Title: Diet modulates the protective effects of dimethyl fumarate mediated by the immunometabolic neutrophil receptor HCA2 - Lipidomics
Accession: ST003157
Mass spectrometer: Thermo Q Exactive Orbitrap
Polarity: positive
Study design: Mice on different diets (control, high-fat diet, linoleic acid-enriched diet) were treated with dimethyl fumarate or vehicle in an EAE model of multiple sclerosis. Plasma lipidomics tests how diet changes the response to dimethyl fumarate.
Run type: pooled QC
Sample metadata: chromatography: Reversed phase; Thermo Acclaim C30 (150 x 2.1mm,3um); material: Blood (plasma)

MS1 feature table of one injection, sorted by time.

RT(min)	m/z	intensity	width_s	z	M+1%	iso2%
2.94	957.931	1.2e6	14	3	114	-
2.94	900.571	1.2e6	30	-	-	-
2.94	533.260	9.5e5	11	-	-	-
2.94	644.417	8.7e5	11	3	94	-
2.94	935.595	6.6e5	14	2	115	-
2.94	552.340	6.5e5	11	-	-	-
2.94	584.307	6.1e5	11	-	-	-
2.94	822.517	4.9e5	14	-	-	-
2.94	608.307	4.3e5	9	-	-	-
2.94	876.549	4.3e5	18	-	-	-
2.94	600.725	3.3e5	15	-	-	-
2.94	844.528	2.6e5	11	-	-	-
2.94	1114.683	2.3e5	10	-	-	-
2.94	1007.958	1.8e5	13	-	-	-
2.99	899.898	2.5e6	28	1	57	-
2.99	943.591	1.9e6	17	1	67	-
2.99	723.207	1.6e6	22	2	44	-
2.99	928.581	1.5e6	31	3	174	-
2.99	756.227	1.1e6	29	-	-	-
2.99	712.201	1.1e6	28	-	-	-
2.99	711.950	9.4e5	25	2	117	-
2.99	629.742	8.4e5	21	3	61	-
2.99	722.957	7.6e5	29	2	136	-
2.99	755.975	7.4e5	25	2	119	-
2.99	615.401	6.6e5	10	-	-	-
2.99	958.111	5.7e5	10	-	-	-
2.99	864.539	4.8e5	11	3	169	-
2.99	905.567	4.5e5	14	-	-	-
2.99	724.466	3.6e5	14	-	-	-
2.99	919.908	3.5e5	17	-	-	-
2.99	656.918	2.8e5	11	-	-	-
2.99	891.226	2.7e5	14	-	-	-
3.02	884.889	3.5e6	30	3	83	-
3.02	891.570	1.5e6	21	2	64	-
3.02	914.086	1.1e6	15	-	-	-
3.02	745.220	1.1e6	18	-	-	-
3.02	734.214	1.1e6	23	-	-	-
3.02	733.962	1.0e6	24	2	112	-
3.02	659.093	8.6e5	16	-	-	-
3.02	987.617	6.4e5	18	3	100	-
3.02	668.175	5.1e5	20	-	-	-
3.07	943.256	2.6e6	24	1	35	-
3.07	840.529	2.4e6	26	3	142	-
3.07	899.230	2.4e6	21	3	159	-
3.07	426.355	2.2e6	11	-	-	-
3.07	913.905	2.2e6	20	3	229	-
3.07	870.059	1.8e6	16	-	-	-
3.07	847.544	1.5e6	16	2	97	-
3.07	825.532	1.3e6	27	2	63	-
3.07	915.919	1.1e6	15	-	-	-
3.07	972.606	1.0e6	34	3	100	-
3.07	778.991	1.0e6	16	-	-	-
3.07	752.811	9.8e5	24	-	-	-
3.07	700.943	9.3e5	19	2	86	-
3.07	803.519	8.6e5	11	-	-	-
3.07	313.271	8.3e5	19	-	-	-
3.07	744.969	8.0e5	21	2	122	-
3.07	834.853	7.7e5	13	3	104	-
3.07	1149.623	7.4e5	16	-	-	-
3.07	863.318	7.2e5	26	-	-	-
3.07	678.930	6.4e5	26	2	103	-
3.07	770.477	4.7e5	19	-	-	-
3.12	534.292	3.2e6	24	1	30	-
3.12	1029.622	3.0e6	11	1	48	-
3.12	855.204	2.8e6	24	3	129	-
3.12	765.983	2.2e6	11	2	101	-
3.12	900.233	2.0e6	24	1	37	-
3.12	943.925	1.7e6	22	1	54	-
3.12	811.177	1.6e6	27	3	157	-
3.12	586.305	1.6e6	25	1	27	-
3.12	690.188	1.2e6	18	-	-	-
3.12	812.519	1.1e6	19	-	-	-
3.12	1071.605	1.1e6	9	-	-	-
3.12	1003.149	1.0e6	37	-	-	-
3.12	679.181	1.0e6	25	-	-	-
3.12	820.513	8.6e5	24	3	87	-
3.12	901.581	6.7e5	44	-	-	-
3.12	701.695	6.7e5	25	-	-	-
3.12	878.882	6.3e5	18	-	-	-
3.12	580.289	5.1e5	13	-	-	-
3.17	496.307	3.8e6	11	-	-	-
3.17	1064.667	3.1e6	25	-	-	-
3.17	869.879	3.0e6	25	3	137	-
3.17	884.555	2.8e6	24	1	68	-
3.17	1534.995	2.0e6	14	1	104	-
3.17	1026.657	2.0e6	14	2	101	-
3.17	796.503	1.2e6	24	3	146	-
3.17	689.938	1.1e6	11	-	-	-
3.17	781.827	1.0e6	27	3	127	-
3.17	886.901	1.0e6	19	-	-	-
3.17	1098.624	8.9e5	19	-	-	-
3.17	812.855	7.5e5	13	-	-	-
3.17	805.837	6.4e5	24	-	-	-
3.17	785.486	5.9e5	19	-	-	-
3.17	791.493	5.5e5	16	-	-	-
3.17	849.864	5.4e5	27	3	170	-
3.17	817.516	4.7e5	13	-	-	-
3.21	1107.650	2.4e6	17	1	60	-
3.21	454.290	2.3e6	19	-	-	-
3.21	1055.637	1.1e6	14	-	-	-
3.21	835.857	4.5e5	26	-	-	-
3.21	776.155	4.4e5	22	-	-	-
3.21	779.494	4.0e5	28	-	-	-
3.21	790.827	3.3e5	32	-	-	-
3.26	825.853	1.7e6	30	3	162	-
3.26	511.386	1.7e6	11	-	-	-
3.26	1089.679	1.4e6	14	1	69	-
3.26	492.305	1.2e6	11	-	-	-
3.26	767.152	1.1e6	19	3	157	-
3.26	752.476	7.3e5	24	-	-	-
3.26	737.801	6.1e5	32	-	-	-
3.30	560.308	2.8e6	20	1	31	-
3.30	612.321	1.8e6	14	-	-	-
3.30	805.505	1.3e6	17	-	-	-
3.30	777.502	7.3e5	14	3	156	-
3.30	339.287	5.1e5	8	-	-	-
3.35	718.466	2.0e6	19	3	107	-
3.35	733.141	1.6e6	19	3	99	-
3.35	487.350	1.4e6	13	-	-	-
3.35	747.817	9.7e5	19	3	135	-
3.35	762.491	9.6e5	16	3	154	-
3.35	1003.647	8.4e5	13	-	-	-
3.35	937.063	4.1e5	8	-	-	-
3.35	680.778	4.0e5	13	-	-	-
3.35	680.308	3.4e5	10	-	-	-
3.39	703.791	3.0e6	16	3	91	-
3.39	540.362	2.5e6	13	1	27	-
3.39	480.305	1.6e6	16	1	26	-
3.39	870.522	1.0e6	13	2	71	-
3.39	892.535	7.7e5	13	2	85	-
3.39	1024.657	7.2e5	19	2	96	-
3.39	862.009	7.1e5	16	-	-	-
3.39	914.548	5.0e5	13	-	-	-
3.39	636.418	4.1e5	22	-	-	-
3.39	923.596	3.6e5	11	-	-	-
3.39	562.345	3.5e5	11	-	-	-
3.39	950.105	3.3e5	16	-	-	-
3.43	674.440	4.3e6	16	3	106	-
3.43	689.116	3.2e6	19	3	119	-
3.43	980.630	1.7e6	16	2	103	-
3.43	857.557	8.4e5	22	2	88	-
3.43	839.996	6.5e5	19	2	65	-
3.43	622.077	5.6e5	13	-	-	-
3.43	309.277	4.8e5	25	-	-	-
3.43	607.067	3.9e5	11	3	107	-
3.43	862.510	3.4e5	19	-	-	-
3.43	621.742	3.0e5	13	-	-	-
3.43	1004.147	2.9e5	13	-	-	-
3.43	592.391	2.6e5	13	3	89	-
3.43	622.411	2.5e5	11	-	-	-
3.43	610.063	2.5e5	15	3	104	-
3.47	936.604	4.0e6	18	2	93	-
3.47	958.617	2.4e6	18	2	111	-
3.47	480.342	1.3e6	13	1	25	-
3.47	826.495	1.1e6	18	2	77	-
3.47	848.509	9.5e5	13	2	106	-
3.47	817.982	8.4e5	15	1	51	-
3.47	804.483	8.1e5	18	2	84	-
3.47	835.545	8.0e5	24	2	93	-
3.47	782.469	7.6e5	13	2	72	-
3.47	795.970	7.3e5	21	2	75	-
3.47	813.531	6.7e5	15	2	97	-
3.47	773.956	6.5e5	13	2	117	-
3.47	879.572	6.4e5	18	-	-	-
3.47	906.078	5.9e5	17	2	72	-
3.47	639.749	3.7e5	10	-	-	-
3.47	571.353	3.6e5	15	-	-	-
3.47	928.090	3.5e5	13	2	89	-
3.47	625.071	3.4e5	8	-	-	-
3.47	580.712	2.1e5	13	-	-	-
3.47	511.276	2.0e5	13	-	-	-
3.47	828.597	2.0e5	16	1	58	-
3.47	639.414	1.8e5	13	-	-	-
3.47	1370.800	1.6e5	16	1	79	-
3.47	624.737	1.5e5	15	-	-	-
3.47	1327.778	1.3e5	14	-	-	-
3.47	912.532	1.2e5	17	-	-	-
3.47	611.065	1.1e5	13	-	-	-
3.47	1221.699	9.9e4	16	-	-	-
3.52	601.063	3.1e6	16	3	103	-
3.52	586.388	1.7e6	18	3	102	-
3.52	862.052	1.2e6	14	2	60	-
3.52	884.064	7.2e5	17	1	47	-
3.52	751.944	4.4e5	15	2	86	-
3.52	791.519	4.2e5	14	2	114	-
3.52	760.959	3.7e5	13	-	-	-
3.52	679.413	3.5e5	10	-	-	-
3.52	769.506	3.4e5	16	2	110	-
3.52	598.383	2.6e5	14	-	-	-
3.52	1282.750	2.5e5	16	1	68	-
3.52	389.971	2.3e5	33	-	-	-
3.52	695.387	2.1e5	10	-	-	-
3.52	765.442	2.1e5	10	-	-	-
3.52	872.623	1.9e5	8	-	-	-
3.52	595.723	1.8e5	15	3	113	-
3.52	729.931	1.7e5	16	2	97	-
3.52	738.443	1.0e5	14	-	-	-
3.52	1133.649	9.3e4	17	-	-	-
3.57	644.080	1.1e5	12	-	-	-
3.57	829.014	1.0e5	8	-	-	-
3.57	1089.622	9.8e4	14	-	-	-
3.57	581.048	8.9e4	12	-	-	-
3.60	818.026	1.1e6	16	2	80	-
3.60	796.013	1.1e6	15	2	78	-
3.60	840.039	1.1e6	18	2	83	-
3.60	571.713	7.3e5	20	3	98	-
3.60	747.493	2.5e5	16	-	-	-
3.60	445.266	2.1e5	10	-	-	-
3.60	1326.775	1.9e5	13	-	-	-
3.60	890.563	1.5e5	18	1	90	-
3.60	846.536	1.4e5	13	2	65	-
3.60	787.501	1.2e5	21	2	92	-
3.60	765.488	1.0e5	11	-	-	-
3.60	868.550	1.0e5	13	-	-	-
3.64	532.334	1.3e6	12	1	30	-
3.64	774.001	8.1e5	17	2	79	-
3.64	751.988	4.7e5	15	2	79	-
3.64	473.261	4.3e5	12	-	-	-
3.64	492.342	4.3e5	15	1	21	-
3.64	1238.724	3.7e5	17	1	72	27
3.64	438.295	1.7e5	8	-	-	-
3.64	703.469	9.2e4	11	-	-	-
3.66	782.514	4.2e6	14	2	79	-
3.66	760.501	2.6e6	11	2	84	-
3.66	676.232	4.9e5	19	1	44	14
3.66	557.038	3.3e5	14	3	84	-
3.66	1150.674	3.1e5	14	-	-	-
3.66	1194.700	2.9e5	17	1	60	30
3.66	371.361	1.6e5	9	-	-	-
3.66	729.975	1.5e5	13	2	80	-
3.66	684.161	1.3e5	12	-	-	-
3.66	725.480	1.2e5	17	-	-	-
3.66	600.322	1.2e5	11	-	-	-
3.66	829.049	1.1e5	12	-	-	-
3.66	753.491	8.8e4	9	-	-	-
3.69	616.174	3.6e6	20	1	43	9
3.69	738.489	1.4e6	13	2	77	-
3.69	716.476	7.6e5	14	2	78	-
3.69	530.356	3.4e5	16	1	36	-
3.69	614.179	2.2e5	17	1	39	-
3.69	1106.647	2.0e5	20	-	-	-
3.69	657.200	1.5e5	13	1	36	-
3.72	508.374	3.6e6	10	1	28	3
3.72	536.369	1.5e6	14	1	27	6
3.72	694.463	4.0e5	14	2	87	-
3.72	583.322	2.3e5	8	1	26	-
3.72	556.395	1.5e5	8	-	-	-
3.72	601.333	1.4e5	14	-	-	-
3.72	369.382	1.2e5	8	-	-	-
3.72	471.283	1.1e5	13	-	-	-
3.76	672.451	2.1e5	12	2	69	-
3.76	623.315	1.7e5	10	-	-	-
3.76	645.296	1.5e5	8	-	-	-
3.76	706.143	8.6e4	14	-	-	-
3.78	554.174	1.4e6	9	1	48	34
3.78	371.100	1.3e6	8	1	27	18
3.78	355.069	6.0e5	8	1	30	22
3.78	559.130	4.4e5	8	1	50	29
3.78	582.206	2.6e5	8	1	48	36
3.78	415.126	1.5e5	8	-	-	-
3.78	447.247	1.4e5	9	-	-	-
3.78	537.148	1.3e5	7	-	-	-
3.78	870.889	1.2e5	9	-	-	-
3.78	519.137	1.0e5	9	-	-	-
3.80	558.351	1.6e5	18	1	44	-
3.80	900.239	9.7e4	13	-	-	-
3.80	407.255	8.5e4	9	-	-	-
3.83	406.328	1.9e5	18	-	-	-
3.85	650.437	1.2e6	11	1	32	8
3.85	428.372	8.4e5	10	1	34	-
3.85	574.385	7.9e5	10	1	31	-
3.85	744.298	2.1e5	6	-	-	-
3.85	596.367	1.7e5	10	-	-	-
3.85	826.862	1.5e5	11	-	-	-
3.85	663.450	1.3e5	10	-	-	-
3.85	740.284	1.1e5	8	-	-	-
3.85	885.898	8.7e4	13	-	-	-
3.88	672.419	3.0e5	8	1	42	-
3.88	454.388	2.0e5	7	-	-	-
3.88	628.355	1.5e5	8	-	-	-
3.88	760.580	1.3e5	10	-	-	-
3.88	855.878	1.3e5	9	-	-	-
3.88	632.332	1.1e5	8	-	-	-
3.91	600.401	5.4e5	9	-	-	-
3.96	682.326	9.3e5	20	1	47	-
3.96	750.312	7.6e5	20	-	-	-
3.96	1041.680	6.2e5	13	1	59	-
3.96	631.329	6.0e5	19	-	-	-
3.96	1139.537	5.5e5	17	1	84	-
3.96	1045.712	4.8e5	14	-	-	-
3.96	583.418	4.6e5	13	-	-	-
3.96	506.340	3.3e5	16	-	-	-
3.96	447.282	2.9e5	10	-	-	-
3.96	764.328	2.9e5	16	-	-	-
3.96	604.311	2.8e5	22	-	-	-
3.96	648.276	2.5e5	14	-	-	-
3.96	524.687	2.3e5	10	-	-	-
3.96	503.251	2.3e5	14	-	-	-
3.99	808.031	3.9e6	10	2	73	-
3.99	562.325	3.7e6	14	1	32	9
3.99	1103.706	3.5e6	8	2	98	-
3.99	1331.394	3.5e6	8	-	-	-
3.99	1365.888	2.9e6	8	-	-	-
3.99	1205.686	1.9e6	10	1	65	24
3.99	1085.685	1.8e6	10	1	61	41
3.99	1154.687	1.4e6	8	1	68	-
3.99	842.025	1.4e6	10	2	54	-
3.99	1112.699	1.1e6	8	-	-	-
3.99	1127.670	8.9e5	10	1	111	102
3.99	891.351	8.1e5	13	1	39	-
3.99	1151.713	7.7e5	7	-	-	-
3.99	913.334	6.9e5	18	1	46	-
3.99	1019.700	6.5e5	10	-	-	-
3.99	1067.700	6.4e5	10	-	-	-
3.99	1146.197	4.0e5	8	-	-	-
3.99	870.373	3.6e5	10	-	-	-
3.99	630.304	3.4e5	14	-	-	-
3.99	627.466	3.3e5	8	-	-	-
4.04	614.338	3.9e6	18	1	30	-
4.04	1095.728	2.9e6	9	1	62	-
4.04	1073.746	2.4e6	9	1	52	-
4.04	341.303	8.4e5	16	1	21	-
4.04	1099.694	6.7e5	11	-	-	-
4.04	546.307	5.3e5	16	-	-	-
4.04	871.574	4.6e5	14	-	-	-
4.04	645.762	3.9e5	11	-	-	-
4.04	608.321	3.6e5	19	-	-	-
4.04	869.370	3.5e5	16	-	-	-
4.04	805.528	3.3e5	12	2	66	-
4.04	705.288	3.3e5	14	-	-	-
4.04	637.300	3.1e5	16	-	-	-
4.04	696.341	2.9e5	19	-	-	-
4.04	687.279	2.9e5	14	-	-	-
4.04	915.601	2.6e5	14	-	-	-
4.08	482.323	3.8e6	11	1	20	-
4.08	572.367	2.8e6	11	1	25	-
4.08	1027.666	1.1e6	11	1	53	-
4.08	1049.650	7.0e5	12	-	-	-
4.08	465.233	6.8e5	17	-	-	-
4.08	513.294	5.2e5	14	-	-	-
4.08	849.564	4.3e5	14	2	60	-
4.08	646.276	3.2e5	22	-	-	-
4.08	622.407	2.7e5	12	-	-	-
4.08	302.018	1.6e5	19	-	-	-
4.11	526.287	7.8e5	7	-	-	-
4.11	828.052	2.7e5	8	-	-	-
4.11	818.299	2.6e5	23	-	-	-
4.15	594.412	6.8e5	7	1	32	-
4.15	740.550	1.7e5	7	-	-	-
4.15	780.548	1.4e5	6	-	-	-
4.15	346.010	1.0e5	37	-	-	-
4.17	338.342	3.7e5	63	-	-	-
4.17	406.330	3.3e5	44	-	-	-
4.17	783.525	1.3e5	4	-	-	-
4.17	386.325	1.3e5	7	1	35	-
4.19	696.525	1.1e5	7	-	-	-
4.21	408.308	1.1e6	9	1	28	-
4.21	431.384	8.2e5	9	1	29	5
4.21	406.292	3.6e5	9	1	21	-
4.21	266.172	3.4e5	9	1	12	-
4.21	576.402	3.0e5	10	1	32	-
4.24	793.628	7.4e5	7	1	43	15
4.24	424.282	4.5e5	9	1	24	8
4.24	362.303	4.1e5	9	1	22	-
4.24	771.646	2.2e5	6	1	46	-
4.24	250.177	2.1e5	9	-	-	-
4.24	445.375	1.9e5	7	1	24	-
4.26	628.195	1.6e6	8	1	57	42
4.26	371.101	1.6e5	9	1	27	15
4.26	366.219	1.4e5	8	1	27	37
4.26	355.070	1.2e5	9	1	20	-
4.26	656.226	9.9e4	6	1	51	39
4.29	508.377	2.2e5	11	1	27	-
4.29	585.272	2.1e5	8	1	35	9
4.29	389.974	1.6e5	62	-	-	-
4.35	664.457	9.7e4	17	1	36	24
4.39	510.393	1.9e6	10	1	30	5
4.39	560.369	8.8e5	10	1	31	6
4.39	489.314	2.0e5	8	1	28	-
4.39	511.296	1.9e5	8	1	24	-
4.39	501.296	1.8e5	10	1	28	-
4.39	532.375	1.8e5	11	1	37	19
4.39	466.330	1.3e5	8	1	28	-
4.39	520.377	1.3e5	10	1	36	-
4.39	602.419	1.1e5	11	1	34	-
4.42	793.629	8.5e5	6	1	47	14
4.42	431.385	6.6e5	9	-	-	-
4.42	362.303	4.2e5	9	1	22	-
4.42	710.200	4.0e5	9	1	58	39
4.42	266.173	3.0e5	9	-	-	-
4.42	771.647	2.7e5	6	1	54	-
4.42	250.178	2.0e5	9	1	17	-
4.42	536.409	1.0e5	11	1	33	-
4.50	678.473	3.9e5	13	1	42	13
4.58	672.467	1.1e5	8	1	36	-
4.58	503.331	9.8e4	11	1	26	-
4.68	429.213	5.1e5	8	1	23	7
4.71	955.595	9.7e4	9	1	78	-
4.71	1029.682	8.7e4	10	1	53	23
4.73	339.155	9.8e4	10	1	19	-
